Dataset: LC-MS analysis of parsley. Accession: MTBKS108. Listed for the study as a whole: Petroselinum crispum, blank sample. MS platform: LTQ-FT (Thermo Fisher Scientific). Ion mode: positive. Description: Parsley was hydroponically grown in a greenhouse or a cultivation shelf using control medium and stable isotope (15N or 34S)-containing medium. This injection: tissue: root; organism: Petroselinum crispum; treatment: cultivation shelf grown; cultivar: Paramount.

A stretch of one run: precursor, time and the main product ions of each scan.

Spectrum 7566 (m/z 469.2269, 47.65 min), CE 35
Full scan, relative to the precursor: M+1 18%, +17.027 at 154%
m/z 185.1929 | height 47; m/z 195.2285 | height 41; m/z 208.1997 | height 42; m/z 214.1209 | height 35; m/z 221.2248 | height 120; m/z 231.2056 | height 82; m/z 243.1803 | height 54; m/z 263.1066 | height 34; m/z 283.0779 | height 79; m/z 285.2914 | height 43; m/z 307.2176 | height 84; m/z 308.3507 | height 45; m/z 310.9666 | height 114; m/z 319.2455 | height 38; m/z 330.2631 | height 31; m/z 333.1654 | height 88; m/z 340.3028 | height 39; m/z 360.7438 | height 39; m/z 370.8130 | height 50; m/z 390.8229 | height 41; m/z 404.6658 | height 138; m/z 405.4908 | height 56; m/z 409.4155 | height 39; m/z 418.1480 | height 78; m/z 422.4067 | height 78; m/z 425.4057 | height 68; m/z 437.8368 | height 43; m/z 439.3893 | height 60; m/z 441.2151 | height 55; m/z 450.4156 | height 999; m/z 451.4548 | height 909; m/z 452.3393 | height 69; m/z 455.7463 | height 111; m/z 464.4136 | height 71

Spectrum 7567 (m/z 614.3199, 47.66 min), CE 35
m/z 215.0088 | height 98; m/z 234.2872 | height 121; m/z 275.3061 | height 65; m/z 307.3679 | height 88; m/z 333.1432 | height 148; m/z 353.3887 | height 233; m/z 361.4116 | height 174; m/z 392.9774 | height 128; m/z 395.9329 | height 131; m/z 436.5127 | height 140; m/z 483.2087 | height 111; m/z 518.3061 | height 402; m/z 522.2789 | height 216; m/z 549.8035 | height 482; m/z 551.5900 | height 118; m/z 570.7423 | height 370; m/z 577.6490 | height 168; m/z 581.2286 | height 203; m/z 584.9384 | height 224; m/z 585.5414 | height 295; m/z 587.1000 | height 382; m/z 595.6676 | height 577; m/z 597.5780 | height 51; m/z 605.3095 | height 999

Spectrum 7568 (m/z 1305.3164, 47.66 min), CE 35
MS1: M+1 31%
m/z 466.2405 | height 462; m/z 593.4456 | height 732; m/z 611.4520 | height 659; m/z 996.3051 | height 999; m/z 1050.7155 | height 387

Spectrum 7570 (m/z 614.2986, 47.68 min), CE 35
m/z 197.2206 | height 140; m/z 311.2467 | height 118; m/z 338.1974 | height 162; m/z 340.0533 | height 305; m/z 341.1133 | height 630; m/z 363.2708 | height 194; m/z 365.3135 | height 387; m/z 376.3528 | height 162; m/z 393.3168 | height 305; m/z 395.4332 | height 194; m/z 399.3167 | height 630; m/z 443.3025 | height 374; m/z 452.3713 | height 151; m/z 453.4204 | height 999; m/z 467.3602 | height 227; m/z 483.2786 | height 183; m/z 504.7772 | height 118; m/z 509.4327 | height 107; m/z 511.8264 | height 867; m/z 530.8361 | height 293; m/z 532.7770 | height 456; m/z 541.0166 | height 445; m/z 572.4964 | height 152; m/z 577.4804 | height 663; m/z 581.8448 | height 155; m/z 586.4807 | height 75; m/z 595.5165 | height 712; m/z 600.6674 | height 507

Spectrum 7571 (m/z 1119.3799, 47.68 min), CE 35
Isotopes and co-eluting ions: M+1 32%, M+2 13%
m/z 614.8094 | height 259; m/z 620.3137 | height 191; m/z 666.7748 | height 359; m/z 915.6287 | height 285; m/z 918.4822 | height 684; m/z 957.1135 | height 999; m/z 985.2507 | height 199; m/z 986.7195 | height 252; m/z 1029.8044 | height 112; m/z 1075.5735 | height 476; m/z 1101.1870 | height 225

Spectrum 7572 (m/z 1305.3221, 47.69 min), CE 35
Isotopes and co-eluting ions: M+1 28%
m/z 790.6723 | height 256; m/z 1050.9490 | height 214; m/z 1265.5677 | height 161; m/z 1285.2035 | height 999

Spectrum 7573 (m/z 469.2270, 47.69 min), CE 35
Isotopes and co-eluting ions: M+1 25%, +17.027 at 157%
m/z 185.8609 | height 37; m/z 212.8841 | height 36; m/z 256.2845 | height 37; m/z 257.1460 | height 78; m/z 261.1658 | height 85; m/z 263.1849 | height 45; m/z 267.1879 | height 71; m/z 280.9929 | height 50; m/z 288.9864 | height 63; m/z 301.3430 | height 296; m/z 321.3658 | height 138; m/z 325.2155 | height 32; m/z 350.3336 | height 103; m/z 351.3932 | height 46; m/z 373.8221 | height 55; m/z 379.3268 | height 88; m/z 384.2813 | height 70; m/z 386.8823 | height 105; m/z 388.3742 | height 107; m/z 404.9045 | height 71; m/z 415.1592 | height 96; m/z 423.3637 | height 64; m/z 426.3673 | height 91; m/z 432.2943 | height 286; m/z 433.3648 | height 52; m/z 436.2022 | height 31; m/z 438.3418 | height 45; m/z 440.3762 | height 42; m/z 441.2218 | height 269; m/z 447.2448 | height 77; m/z 451.4232 | height 999; m/z 452.8212 | height 259; m/z 454.1485 | height 94; m/z 455.2730 | height 52

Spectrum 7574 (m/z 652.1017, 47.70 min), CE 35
m/z 271.0821 | height 999; m/z 272.1180 | height 118; m/z 403.1627 | height 54; m/z 433.1169 | height 44; m/z 519.1630 | height 834; m/z 520.2632 | height 163; m/z 565.2012 | height 40

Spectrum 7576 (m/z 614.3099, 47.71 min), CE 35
m/z 207.1777 | height 113; m/z 274.1383 | height 806; m/z 419.6686 | height 524; m/z 436.1738 | height 330; m/z 437.5233 | height 206; m/z 486.1141 | height 296; m/z 528.6987 | height 215; m/z 531.2921 | height 783; m/z 554.6987 | height 215; m/z 555.4541 | height 569; m/z 576.7026 | height 999; m/z 580.4714 | height 295; m/z 595.9983 | height 633

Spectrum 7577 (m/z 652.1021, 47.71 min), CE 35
m/z 271.1304 | height 999; m/z 272.1209 | height 124; m/z 403.2007 | height 36; m/z 433.2048 | height 32; m/z 519.1364 | height 763; m/z 520.2328 | height 148; m/z 565.2075 | height 44

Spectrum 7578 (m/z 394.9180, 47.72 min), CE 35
m/z 125.1538 | height 199; m/z 129.9459 | height 102; m/z 185.2210 | height 172; m/z 219.1358 | height 112; m/z 221.0890 | height 157; m/z 239.0703 | height 145; m/z 241.9081 | height 409; m/z 250.0803 | height 113; m/z 253.1381 | height 113; m/z 254.2928 | height 247; m/z 264.2521 | height 141; m/z 265.2921 | height 231; m/z 269.0637 | height 242; m/z 271.2085 | height 220; m/z 291.0238 | height 80; m/z 297.6863 | height 394; m/z 301.3731 | height 123; m/z 303.2225 | height 123; m/z 308.0329 | height 85; m/z 320.3446 | height 190; m/z 321.3597 | height 215; m/z 323.1778 | height 192; m/z 330.3103 | height 102; m/z 330.9300 | height 166; m/z 332.3508 | height 238; m/z 333.2312 | height 380; m/z 333.9958 | height 344; m/z 352.2213 | height 91; m/z 358.3034 | height 80; m/z 359.3954 | height 104; m/z 363.7728 | height 281; m/z 365.9533 | height 155; m/z 376.1597 | height 999; m/z 377.3359 | height 513; m/z 377.9987 | height 102; m/z 383.2477 | height 235

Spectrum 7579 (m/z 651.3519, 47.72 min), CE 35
m/z 271.1014 | height 999; m/z 433.1434 | height 34; m/z 475.1555 | height 32; m/z 519.1419 | height 708; m/z 565.2136 | height 56
